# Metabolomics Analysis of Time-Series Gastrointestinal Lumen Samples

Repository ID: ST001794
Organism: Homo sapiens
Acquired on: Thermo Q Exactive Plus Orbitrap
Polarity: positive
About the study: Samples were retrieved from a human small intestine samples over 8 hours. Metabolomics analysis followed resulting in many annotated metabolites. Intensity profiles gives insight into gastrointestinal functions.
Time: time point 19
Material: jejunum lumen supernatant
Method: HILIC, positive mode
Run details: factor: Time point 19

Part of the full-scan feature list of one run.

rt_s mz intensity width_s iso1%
93 397.3070 3.6e5 3 34
93 460.3751 1.6e5 2 -
94 142.0041 2.1e5 9 -
94 86.0602 2.9e5 2 -
94 97.0399 2.5e5 2 -
94 136.1124 1.5e5 15 -
95 214.0304 5.8e5 6 -
95 123.1000 9.5e5 22 -
95 217.1548 1.4e5 2 -
96 77.0387 1.6e6 2 -
97 144.1022 1.7e5 2 -
98 74.0966 2.1e6 5 -
98 77.0387 1.8e6 10 7
98 144.9825 1.4e6 6 -
98 88.1123 1.0e6 7 -
98 162.1128 3.1e5 2 -
98 128.1072 1.5e5 3 -
98 181.0724 8.0e5 3 5
98 142.0041 1.6e5 13 -
99 177.1125 4.7e5 3 -
99 133.0862 7.8e5 2 5
100 214.0336 6.3e5 12 -
100 61.0399 5.2e5 2 -
100 108.0810 2.4e5 15 -
100 198.1771 2.1e5 3 -
100 79.0213 6.3e5 2 -
101 214.1445 4.8e5 3 -
101 262.0385 3.3e5 3 -
101 279.0650 1.8e5 3 -
101 696.6504 1.4e5 3 -
102 284.2074 3.2e5 2 -
102 668.6199 2.7e5 2 44
102 214.0709 2.6e5 13 -
102 89.0599 1.6e6 2 5
102 254.0099 8.0e5 3 5
102 89.0711 3.2e5 2 -
102 72.0809 2.1e5 14 -
103 173.0789 1.4e6 2 6
103 322.1438 1.4e6 3 16
103 249.0545 1.2e6 3 11
103 277.0860 8.3e5 3 11
103 133.0862 7.1e5 3 -
103 152.0710 5.1e5 3 -
103 240.1616 2.8e5 2 -
103 88.1123 9.0e5 2 -
103 299.0679 6.7e5 4 7
103 275.9918 3.2e5 4 -
103 182.1393 1.6e5 2 -
104 214.0304 4.8e5 2 -
104 300.2024 1.1e6 2 10
104 170.1179 6.9e5 3 10
104 188.1284 3.7e5 4 -
104 244.2069 3.0e5 2 -
104 283.1758 2.7e5 2 -
104 368.4259 1.9e5 2 -
104 130.0866 1.7e5 4 -
104 360.3634 1.6e5 2 -
104 115.1232 1.3e5 11 -
104 142.1230 1.3e5 4 -
105 88.1123 9.7e5 5 -
105 233.1864 4.5e5 3 -
105 231.0732 2.5e5 2 -
105 210.1103 1.5e5 3 -
105 214.1433 1.8e5 2 -
106 314.3061 1.3e5 2 -
106 118.0865 8.1e5 2 -
106 583.2554 1.3e5 5 -
106 60.0447 8.8e5 10 -
106 332.3319 5.1e5 3 27
107 123.0555 1.2e6 1 7
107 344.2287 6.4e5 3 16
107 214.1476 6.2e5 7 12
107 182.0694 1.5e5 2 -
108 101.0793 5.9e5 4 -
108 138.0917 2.8e5 111 -
108 133.0862 2.7e5 5 -
108 298.3475 2.4e5 2 -
108 92.0371 4.3e5 2 -
108 213.0986 2.2e5 12 -
108 156.1023 7.1e5 7 7
108 219.1709 6.0e5 6 13
108 304.3005 4.4e5 2 24
108 128.1073 2.9e5 7 -
108 196.0951 2.5e5 6 -
109 214.1022 1.0e6 116 -
109 174.1130 5.1e5 6 10
109 256.1759 4.9e5 4 12
109 388.2551 4.7e5 2 28
109 214.1442 4.1e5 1 -
109 139.0756 1.8e5 7 -
109 61.0400 6.0e5 12 -
109 447.3477 1.3e5 6 -
110 239.1494 7.7e5 4 12
110 214.1502 4.3e5 3 -
110 284.3322 2.0e5 2 -
110 77.0388 1.5e6 6 -
111 432.2813 4.0e5 3 17
111 105.0450 2.2e5 4 -
111 72.0809 1.9e5 5 -
111 121.0399 4.3e5 1 -
111 108.0810 1.7e5 14 -
112 300.2025 1.9e5 4 -
112 139.0506 9.6e5 4 7
112 178.0901 1.3e5 2 -
113 86.0602 1.3e5 7 -
113 214.1449 4.5e5 6 -
113 476.3077 2.6e5 2 26
113 164.1075 1.6e5 2 -
114 144.9825 1.3e6 16 -
114 104.0708 2.6e5 5 -
114 60.0447 8.3e5 3 -
115 214.0295 3.5e5 3 -
115 61.0400 5.8e5 6 -
115 142.0041 1.9e5 7 -
115 77.0387 1.8e6 3 8
116 88.1123 8.8e5 3 -
116 214.0353 4.6e5 3 -
116 344.2287 1.6e5 3 -
116 228.2691 1.6e6 2 15
116 72.0809 1.8e5 16 -
117 60.0447 7.9e5 3 -
117 214.0296 3.8e5 5 -
118 214.0640 1.3e5 4 -
118 125.1076 1.5e5 5 -
119 126.0916 3.0e5 3 -
119 103.9557 2.1e5 6 -
119 60.0448 8.0e5 2 -
119 121.9664 2.1e5 5 -
120 101.0793 6.4e5 9 -
120 160.0971 1.6e5 3 -
120 88.1123 9.4e5 8 -
120 186.2222 1.8e5 2 -
120 100.0784 1.5e5 4 -
121 61.0400 5.6e5 5 -
121 78.0421 1.3e5 3 -
121 198.1771 2.1e5 3 -
121 142.0041 1.8e5 5 -
121 214.0319 5.6e5 5 -
121 136.1124 1.5e5 10 -
121 258.2798 1.3e5 2 -
122 214.0995 9.7e5 2 -
122 416.3742 1.4e5 2 -
122 583.2561 1.9e5 8 46
122 77.0388 1.5e6 1 -
122 214.0364 2.6e5 3 -
123 60.0447 8.7e5 2 -
123 258.2436 6.1e5 2 14
123 198.1769 2.2e5 2 -
123 123.1005 7.4e5 2 -
124 272.2338 2.4e5 4 -
124 100.1123 1.7e5 27 -
124 60.0447 8.2e5 2 -
124 92.0371 3.6e5 4 -
125 74.0966 1.9e6 2 -
126 77.0387 1.6e6 5 -
127 101.0793 6.1e5 3 -
127 230.2484 7.0e5 2 16
127 125.0600 1.4e5 4 -
128 142.0866 2.7e5 4 -
128 214.0335 5.7e5 7 12
128 160.0972 1.5e5 4 -
128 205.1555 1.5e5 3 -
128 100.0777 1.9e5 6 -
128 78.0421 1.4e5 1 -
129 142.0042 1.9e5 10 -
129 123.1004 8.4e5 1 -
129 460.2705 1.6e5 11 -
129 74.0966 2.1e6 3 -
129 108.0810 1.5e5 13 -
130 214.1461 5.9e5 6 -
130 214.1504 4.9e5 4 -
130 72.0809 1.7e5 3 -
131 196.1799 1.3e5 4 -
131 198.1772 2.2e5 3 -
131 214.0675 1.5e5 2 -
131 101.0793 5.9e5 3 -
132 77.0387 1.7e6 3 -
132 88.1123 8.2e5 1 -
132 61.0400 5.8e5 2 -
132 214.0304 5.0e5 4 -
132 72.0809 1.9e5 4 -
132 230.2125 1.4e5 3 -
132 214.1166 1.4e5 2 -
132 135.1019 8.2e5 20 -
133 84.0810 1.6e5 5 -
133 77.0387 1.7e6 1 9
133 214.1124 1.6e5 4 -
133 88.1123 8.8e5 2 -
133 101.0793 6.2e5 14 -
133 142.0041 1.8e5 13 -
134 153.0662 8.9e5 1 -
134 214.1444 4.7e5 3 -
135 214.1489 5.3e5 2 -
135 214.0284 2.0e5 1 -
135 74.0966 2.1e6 2 -
135 103.9558 2.1e5 113 -
136 77.0387 1.6e6 3 -
136 125.0712 1.7e5 22 -
136 61.0400 5.3e5 4 -
136 426.3222 1.4e5 5 -
137 77.0387 1.6e6 2 -
137 60.0447 8.4e5 7 -
137 214.1459 6.0e5 2 -
137 383.4004 3.6e5 6 34
137 134.0815 2.5e5 3 -
138 88.1123 8.8e5 4 -
138 214.0358 4.9e5 1 -
138 107.9670 2.4e5 9 -
138 78.0422 1.3e5 5 -
140 74.0966 2.1e6 3 -
140 235.1810 6.7e5 3 15
140 146.0815 2.3e5 3 -
140 213.2281 1.3e5 2 -
140 214.9573 1.3e5 1 -
140 86.0602 3.3e5 4 -
141 61.0400 5.5e5 4 -
141 214.1160 1.4e5 6 -
142 214.0296 5.2e5 3 -
142 158.1907 5.1e5 2 13
142 214.1449 5.0e5 3 -
142 144.1750 3.4e5 2 -
142 78.0421 1.5e5 2 -
142 196.1806 1.3e5 1 -
142 100.0776 1.6e5 3 -
143 214.0676 1.6e5 13 -
144 160.0971 2.6e5 5 -
144 198.1771 2.3e5 4 -
144 60.0447 8.7e5 2 -
145 200.2379 2.5e5 3 13
146 116.0708 1.3e5 5 -
146 60.0447 1.0e6 4 -
147 101.0793 6.7e5 4 -
147 61.0400 5.9e5 3 -
147 142.0041 2.0e5 5 -
147 92.0371 3.6e5 2 -
148 144.9825 1.3e6 15 -
148 88.1123 8.6e5 4 -
148 100.0777 1.4e5 4 -
148 214.0301 5.4e5 4 -
148 88.1123 8.7e5 3 -
149 77.0387 1.9e6 3 -
149 214.1478 6.7e5 1 12
150 214.0328 6.5e5 3 -
150 78.0421 1.3e5 4 -
150 102.1279 1.4e6 8 -
150 196.1805 1.4e5 8 -
150 123.1003 8.9e5 2 -
150 61.0400 5.3e5 5 -
150 111.0919 2.7e5 44 -
151 88.1123 8.8e5 2 -
151 114.0916 4.4e5 22 -
152 77.0387 1.8e6 4 -
152 188.1075 1.5e5 3 -
153 123.1000 8.7e5 3 -
153 88.1122 8.6e5 2 -
153 214.1472 5.8e5 5 -
153 214.0292 2.8e5 2 -
153 125.0712 1.5e5 19 -
154 61.0399 5.7e5 2 -
154 416.3742 2.2e5 3 -
154 78.0422 1.4e5 7 -
154 214.0642 1.4e5 3 -
155 88.1122 8.7e5 2 -
155 198.1801 1.9e5 2 -
156 135.1019 8.7e5 58 -
156 84.0810 1.9e5 35 -
156 60.0447 9.6e5 6 -
156 80.9480 1.3e5 19 -
156 142.0040 2.1e5 3 -
157 214.1504 4.2e5 3 -
157 144.9825 1.4e6 6 -
157 214.0317 5.8e5 5 -
157 72.0809 2.1e5 32 -
158 96.0445 8.9e5 1 -
159 214.1446 4.5e5 4 -
159 196.1598 1.3e5 9 -
159 61.0400 5.7e5 4 -
159 214.1126 1.3e5 6 -
160 214.0675 1.8e5 11 -
160 77.0387 1.8e6 8 8
160 142.1594 2.9e5 143 -
161 198.1816 2.3e5 6 -
161 77.0375 1.7e5 8 -
161 214.1424 1.4e5 2 -
162 74.0966 2.0e6 4 -
162 374.3272 3.3e5 3 24
162 101.0793 6.2e5 11 -
163 88.1123 9.3e5 6 -
163 78.0422 1.5e5 6 -
164 196.1812 1.5e5 6 -
164 214.0338 6.2e5 2 -
164 214.1502 4.0e5 1 -
164 214.0676 1.7e5 4 -
164 214.1160 1.5e5 6 -
164 60.0447 9.8e5 6 6
164 122.0994 1.6e5 1 -
164 174.0917 3.3e5 3 11
165 214.1446 3.8e5 3 19
165 198.1772 2.4e5 12 -
166 306.1588 1.7e5 5 -
166 77.0374 1.3e5 3 -
166 74.0966 2.0e6 4 -
166 570.3110 1.9e5 6 -
166 60.0447 8.2e5 1 3
167 60.0447 9.0e5 7 3
167 88.1123 8.4e5 1 -
167 290.2696 1.3e5 6 -
168 199.1081 1.4e5 5 -
168 88.1123 8.8e5 3 -
169 130.1594 1.9e6 3 -
169 123.1000 9.0e5 3 4
169 214.1092 2.8e5 6 -
169 88.1123 8.7e5 2 -
169 176.1073 2.9e5 4 -
170 142.0041 1.7e5 4 -
170 214.0674 1.4e5 1 -
170 196.1811 1.3e5 2 -
170 77.0387 1.8e6 6 -
171 88.1123 9.0e5 3 -
171 214.1452 6.1e5 5 -
171 122.0986 1.9e5 2 -
172 74.0966 2.0e6 3 -
172 214.0322 6.2e5 7 13
172 78.0421 1.4e5 10 -
173 196.1807 1.3e5 3 -
173 60.0447 8.7e5 2 -
173 114.0916 3.8e5 12 6
174 215.0702 1.7e5 3 -
175 170.1179 1.5e5 21 -
175 74.0966 2.1e6 8 -
175 310.3110 1.5e5 9 -
176 102.1280 1.4e6 16 -
176 150.0587 3.3e5 5 -
176 62.0432 1.8e6 2 -
176 214.1450 4.6e5 2 -
176 142.0041 2.0e5 6 -
176 398.3749 3.6e5 6 -
177 86.0602 3.0e5 6 -
177 447.3477 2.0e5 6 21
177 62.0369 1.1e6 3 -
177 214.1501 4.3e5 3 -
177 214.0357 3.8e5 6 -
177 214.0710 2.6e5 15 -
177 214.1125 1.9e5 5 -
177 399.3781 1.4e5 2 -
177 60.0447 8.8e5 5 11
177 274.2747 5.5e5 4 -
177 534.3470 2.9e5 6 33
177 198.1962 1.5e5 9 -
178 72.0809 1.9e5 20 -
178 214.1022 1.1e6 47 -
178 182.1907 2.7e5 4 -
179 88.1123 8.7e5 7 -
179 119.0688 3.2e5 128 -
179 95.0493 4.0e5 12 -
180 60.0447 8.3e5 3 -
180 77.0388 1.7e6 7 -
180 101.0793 6.1e5 11 -
180 100.0775 1.7e5 5 -
181 196.1805 1.4e5 5 -
182 74.0966 2.1e6 4 -
182 214.0321 6.2e5 12 -
182 214.1504 4.1e5 4 -
182 214.0675 1.7e5 2 -
183 101.0793 6.1e5 2 -
183 102.1279 1.3e6 1 -
183 88.1123 8.9e5 2 -
183 60.0447 8.9e5 2 -
183 214.1092 2.7e5 9 -
183 123.1003 7.2e5 2 -
183 570.3110 4.0e5 7 36
184 74.0966 1.9e6 1 -
184 92.0371 3.1e5 5 -
184 207.1787 2.7e5 4 -
185 144.9825 1.4e6 34 -
185 102.1280 1.3e6 4 -
185 74.0966 2.0e6 3 -
185 242.0126 1.4e5 5 -
185 80.0496 2.5e5 118 -
186 214.1468 5.9e5 5 -
186 214.0354 5.0e5 3 -
186 214.0710 2.1e5 6 -
186 213.2282 1.3e5 2 -
187 77.0388 1.8e6 3 -
187 152.1285 1.4e5 6 -
187 123.1005 6.7e5 1 3
187 92.0371 3.6e5 3 -
187 74.0966 1.8e6 1 -
188 101.0793 6.3e5 5 -
188 196.1808 1.4e5 1 -
188 74.0966 1.9e6 2 -
188 432.3885 2.2e5 11 -
188 78.0421 1.5e5 3 -
189 60.0447 8.1e5 2 -
189 74.0966 1.9e6 1 -
190 124.0872 4.2e5 97 -
190 100.0787 1.6e5 3 -
190 246.2436 1.5e5 3 -
190 102.1280 1.5e6 4 -
190 72.0809 1.7e5 4 -
